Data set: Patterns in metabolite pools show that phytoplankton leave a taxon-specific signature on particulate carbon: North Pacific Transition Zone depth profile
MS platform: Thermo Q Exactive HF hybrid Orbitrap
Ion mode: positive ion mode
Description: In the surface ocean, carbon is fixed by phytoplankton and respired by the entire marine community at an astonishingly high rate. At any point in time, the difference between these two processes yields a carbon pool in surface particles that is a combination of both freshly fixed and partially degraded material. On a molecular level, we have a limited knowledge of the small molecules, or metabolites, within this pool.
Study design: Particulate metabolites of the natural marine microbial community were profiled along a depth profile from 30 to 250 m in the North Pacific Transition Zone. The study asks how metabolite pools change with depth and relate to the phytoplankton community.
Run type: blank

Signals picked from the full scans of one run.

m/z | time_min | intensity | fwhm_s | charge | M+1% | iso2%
246.134 | 8.79 | 6.3e4 | 34 | - | - | -
167.154 | 8.79 | 6.2e4 | 70 | - | - | -
423.027 | 8.79 | 4.6e4 | 35 | - | - | -
719.879 | 8.79 | 4.3e4 | 29 | - | - | -
216.086 | 8.79 | 3.8e4 | 14 | - | - | -
245.150 | 8.79 | 3.2e4 | 8 | - | - | -
122.072 | 8.80 | 2.0e5 | 31 | - | - | -
117.066 | 8.80 | 1.6e5 | 40 | - | - | -
138.066 | 8.80 | 1.5e5 | 67 | - | - | -
303.155 | 8.80 | 1.4e5 | 14 | - | - | -
229.138 | 8.80 | 1.2e5 | 15 | - | - | -
123.056 | 8.80 | 1.1e5 | 36 | - | - | -
115.087 | 8.80 | 1.0e5 | 5 | - | - | -
260.113 | 8.80 | 1.0e5 | 5 | - | - | -
145.097 | 8.80 | 8.7e4 | 5 | - | - | -
184.108 | 8.80 | 8.6e4 | 22 | - | - | -
170.129 | 8.80 | 8.1e4 | 49 | - | - | -
174.113 | 8.80 | 8.0e4 | 43 | - | - | -
113.035 | 8.80 | 7.4e4 | 33 | - | - | -
353.207 | 8.80 | 7.1e4 | 28 | - | - | -
139.098 | 8.80 | 6.7e4 | 29 | - | - | -
128.071 | 8.80 | 6.7e4 | 42 | - | - | -
205.109 | 8.80 | 6.4e4 | 25 | - | - | -
117.103 | 8.80 | 6.4e4 | 32 | - | - | -
156.113 | 8.80 | 6.4e4 | 12 | - | - | -
158.092 | 8.80 | 6.3e4 | 4 | - | - | -
283.283 | 8.80 | 6.0e4 | 110 | - | - | -
278.212 | 8.80 | 6.0e4 | 76 | - | - | -
167.082 | 8.80 | 5.8e4 | 52 | - | - | -
137.046 | 8.80 | 5.8e4 | 8 | - | - | -
232.119 | 8.80 | 5.7e4 | 48 | - | - | -
196.144 | 8.80 | 5.7e4 | 15 | - | - | -
175.098 | 8.80 | 5.4e4 | 64 | - | - | -
152.118 | 8.80 | 5.3e4 | 41 | - | - | -
177.114 | 8.80 | 5.2e4 | 53 | - | - | -
175.087 | 8.80 | 5.2e4 | 76 | - | - | -
231.124 | 8.80 | 4.9e4 | 70 | - | - | -
95.086 | 8.80 | 4.4e4 | 18 | - | - | -
153.139 | 8.80 | 4.2e4 | 17 | - | - | -
169.072 | 8.80 | 4.0e4 | 23 | - | - | -
219.124 | 8.80 | 4.0e4 | 26 | - | - | -
194.093 | 8.80 | 3.9e4 | 44 | - | - | -
284.295 | 8.80 | 3.8e4 | 26 | - | - | -
336.326 | 8.80 | 3.6e4 | 26 | - | - | -
165.077 | 8.80 | 3.4e4 | 10 | - | - | -
154.086 | 8.80 | 3.2e4 | 11 | - | - | -
168.088 | 8.80 | 3.1e4 | 6 | - | - | -
108.056 | 8.80 | 3.1e4 | 13 | - | - | -
293.105 | 8.82 | 6.0e4 | 14 | - | - | -
184.145 | 8.83 | 6.0e4 | 17 | - | - | -
427.023 | 8.83 | 4.5e4 | 35 | - | - | -
447.692 | 8.83 | 3.9e4 | 22 | - | - | -
130.061 | 8.83 | 3.3e4 | 9 | - | - | -
154.134 | 8.85 | 9.1e4 | 16 | - | - | -
185.092 | 8.85 | 5.6e4 | 31 | - | - | -
241.091 | 8.85 | 4.5e4 | 17 | - | - | -
107.050 | 8.85 | 3.7e4 | 24 | - | - | -
182.067 | 8.88 | 4.5e4 | 12 | - | - | -
170.101 | 8.88 | 3.3e4 | 39 | - | - | -
138.077 | 8.89 | 4.0e4 | 10 | - | - | -
149.060 | 8.91 | 5.3e4 | 61 | - | - | -
136.076 | 8.91 | 3.7e4 | 12 | - | - | -
211.144 | 8.91 | 3.6e4 | 7 | - | - | -
160.133 | 8.91 | 3.4e4 | 21 | - | - | -
163.079 | 8.92 | 6.8e4 | 14 | - | - | -
299.884 | 8.92 | 4.6e4 | 20 | - | - | -
329.280 | 8.92 | 4.0e4 | 42 | - | - | -
240.109 | 8.92 | 3.6e4 | 9 | - | - | -
224.095 | 8.92 | 3.4e4 | 9 | - | - | -
216.124 | 8.92 | 3.2e4 | 26 | - | - | -
243.134 | 8.92 | 3.2e4 | 13 | - | - | -
605.744 | 8.94 | 1.9e5 | 24 | - | - | -
607.742 | 8.94 | 1.3e5 | 22 | - | - | -
157.085 | 8.94 | 8.1e4 | 14 | - | - | -
179.111 | 8.94 | 6.8e4 | 11 | - | - | -
385.197 | 8.94 | 4.3e4 | 43 | - | - | -
112.040 | 8.94 | 3.2e4 | 20 | - | - | -
138.091 | 8.94 | 3.1e4 | 19 | - | - | -
101.060 | 8.95 | 1.0e5 | 15 | - | - | -
122.060 | 8.95 | 4.0e4 | 26 | - | - | -
110.084 | 8.97 | 8.7e4 | 15 | - | - | -
155.011 | 8.97 | 5.1e4 | 11 | - | - | -
188.128 | 8.97 | 3.7e4 | 15 | - | - | -
288.290 | 8.97 | 3.4e4 | 25 | - | - | -
312.888 | 8.98 | 1.3e5 | 23 | - | - | -
156.079 | 8.98 | 1.1e5 | 14 | - | - | -
314.886 | 8.98 | 4.4e4 | 25 | - | - | -
109.040 | 8.98 | 4.4e4 | 16 | - | - | -
310.890 | 9.00 | 1.2e5 | 22 | - | - | -
506.794 | 9.00 | 9.9e4 | 25 | - | - | -
508.792 | 9.00 | 8.7e4 | 25 | - | - | -
181.108 | 9.00 | 7.3e4 | 34 | - | - | -
243.958 | 9.00 | 6.7e4 | 29 | - | - | -
601.748 | 9.00 | 6.4e4 | 19 | - | - | -
199.181 | 9.00 | 5.2e4 | 39 | - | - | -
230.103 | 9.00 | 5.1e4 | 19 | - | - | -
510.790 | 9.00 | 4.5e4 | 21 | - | - | -
204.160 | 9.00 | 4.0e4 | 20 | - | - | -
172.110 | 9.00 | 3.2e4 | 21 | - | - | -
504.796 | 9.01 | 4.7e4 | 23 | - | - | -
609.740 | 9.03 | 6.5e4 | 22 | - | - | -
209.092 | 9.03 | 4.5e4 | 19 | - | - | -
114.987 | 9.04 | 1.6e5 | 20 | - | - | -
116.985 | 9.04 | 1.4e5 | 18 | - | - | -
223.063 | 9.04 | 1.0e5 | 15 | - | - | -
196.097 | 9.04 | 7.6e4 | 15 | - | - | -
146.118 | 9.06 | 1.8e5 | 16 | - | - | -
170.118 | 9.06 | 1.4e5 | 16 | - | - | -
138.974 | 9.06 | 5.1e4 | 17 | - | - | -
308.892 | 9.06 | 4.3e4 | 21 | - | - | -
603.746 | 9.07 | 1.3e5 | 24 | - | - | -
145.050 | 9.07 | 8.5e4 | 15 | - | - | -
241.960 | 9.07 | 7.6e4 | 31 | - | - | -
120.096 | 9.07 | 5.7e4 | 6 | - | - | -
177.077 | 9.07 | 3.5e4 | 14 | - | - | -
192.123 | 9.11 | 9.2e4 | 16 | - | - | -
117.068 | 9.11 | 5.6e4 | 12 | - | - | -
192.113 | 9.11 | 4.6e4 | 61 | - | - | -
75.097 | 9.11 | 4.0e4 | 12 | - | - | -
372.089 | 9.11 | 3.3e4 | 10 | - | - | -
155.118 | 9.11 | 3.3e4 | 6 | - | - | -
152.128 | 9.12 | 6.8e4 | 65 | - | - | -
125.119 | 9.12 | 4.9e4 | 13 | - | - | -
76.103 | 9.14 | 1.5e5 | 15 | - | - | -
156.991 | 9.14 | 8.6e4 | 4 | - | - | -
73.077 | 9.14 | 5.6e4 | 59 | - | - | -
144.077 | 9.14 | 3.4e4 | 21 | - | - | -
130.098 | 9.14 | 3.4e4 | 7 | - | - | -
146.092 | 9.14 | 3.4e4 | 5 | - | - | -
289.084 | 9.15 | 5.9e4 | 12 | - | - | -
366.051 | 9.17 | 2.3e5 | 15 | - | - | -
333.196 | 9.17 | 7.4e4 | 14 | - | - | -
157.042 | 9.17 | 4.3e4 | 8 | - | - | -
488.158 | 9.17 | 3.9e4 | 6 | - | - | -
159.113 | 9.17 | 3.3e4 | 7 | - | - | -
256.166 | 9.17 | 3.2e4 | 4 | - | - | -
260.113 | 9.18 | 6.4e4 | 9 | - | - | -
150.092 | 9.18 | 3.7e4 | 5 | - | - | -
95.086 | 9.18 | 3.5e4 | 7 | - | - | -
69.045 | 9.20 | 1.6e5 | 117 | - | - | -
124.112 | 9.20 | 5.8e4 | 19 | - | - | -
373.095 | 9.21 | 1.4e5 | 17 | - | - | -
170.093 | 9.21 | 8.3e4 | 24 | - | - | -
717.881 | 9.21 | 4.5e4 | 29 | - | - | -
128.107 | 9.21 | 3.9e4 | 36 | - | - | -
162.076 | 9.21 | 3.6e4 | 32 | - | - | -
306.081 | 9.21 | 3.5e4 | 10 | - | - | -
434.148 | 9.21 | 3.5e4 | 8 | - | - | -
186.076 | 9.21 | 3.4e4 | 10 | - | - | -
521.217 | 9.21 | 3.2e4 | 8 | - | - | -
85.051 | 9.21 | 3.2e4 | 12 | - | - | -
427.104 | 9.23 | 4.6e4 | 13 | - | - | -
259.255 | 9.23 | 4.3e4 | 63 | - | - | -
336.326 | 9.23 | 4.0e4 | 23 | - | - | -
121.076 | 9.23 | 3.3e4 | 18 | - | - | -
135.092 | 9.23 | 3.2e4 | 14 | - | - | -
90.056 | 9.24 | 6.2e4 | 78 | - | - | -
234.134 | 9.24 | 6.0e4 | 24 | - | - | -
172.097 | 9.24 | 5.4e4 | 10 | - | - | -
225.079 | 9.24 | 5.2e4 | 16 | - | - | -
162.043 | 9.24 | 4.1e4 | 56 | - | - | -
154.086 | 9.24 | 3.9e4 | 24 | - | - | -
105.045 | 9.24 | 3.6e4 | 22 | - | - | -
220.119 | 9.24 | 3.2e4 | 15 | - | - | -
186.160 | 9.26 | 8.2e4 | 70 | - | - | -
184.133 | 9.26 | 5.5e4 | 17 | - | - | -
229.118 | 9.27 | 4.7e4 | 51 | - | - | -
245.059 | 9.27 | 4.1e4 | 7 | - | - | -
191.147 | 9.27 | 3.8e4 | 12 | - | - | -
299.884 | 9.27 | 3.1e4 | 5 | - | - | -
201.087 | 9.30 | 7.0e4 | 11 | - | - | -
317.171 | 9.30 | 4.5e4 | 27 | - | - | -
106.066 | 9.30 | 3.5e4 | 11 | - | - | -
148.039 | 9.30 | 3.5e4 | 19 | - | - | -
284.295 | 9.30 | 3.4e4 | 10 | - | - | -
103.132 | 9.32 | 2.2e5 | 109 | - | - | -
186.113 | 9.32 | 1.2e5 | 17 | - | - | -
337.983 | 9.32 | 1.1e5 | 15 | - | - | -
126.896 | 9.32 | 9.9e4 | 14 | - | - | -
124.898 | 9.32 | 9.2e4 | 12 | - | - | -
132.965 | 9.32 | 8.5e4 | 14 | - | - | -
252.144 | 9.32 | 8.5e4 | 27 | - | - | -
194.887 | 9.32 | 7.5e4 | 16 | - | - | -
189.114 | 9.32 | 6.2e4 | 82 | - | - | -
300.192 | 9.32 | 5.9e4 | 18 | - | - | -
447.692 | 9.32 | 4.4e4 | 22 | - | - | -
132.066 | 9.32 | 3.4e4 | 24 | - | - | -
444.271 | 9.33 | 1.5e5 | 23 | - | - | -
105.954 | 9.33 | 1.2e5 | 21 | - | - | -
92.071 | 9.33 | 6.2e4 | 28 | - | - | -
357.099 | 9.33 | 5.3e4 | 21 | - | - | -
170.058 | 9.33 | 4.9e4 | 29 | - | - | -
60.056 | 9.33 | 4.3e4 | 73 | - | - | -
588.142 | 9.33 | 4.3e4 | 9 | - | - | -
586.144 | 9.33 | 4.3e4 | 9 | - | - | -
439.891 | 9.33 | 4.0e4 | 11 | - | - | -
149.014 | 9.33 | 3.3e4 | 14 | - | - | -
547.074 | 9.35 | 1.1e5 | 16 | 1 | 45 | -
164.067 | 9.35 | 3.7e4 | 15 | - | - | -
324.846 | 9.36 | 1.5e5 | 14 | - | - | -
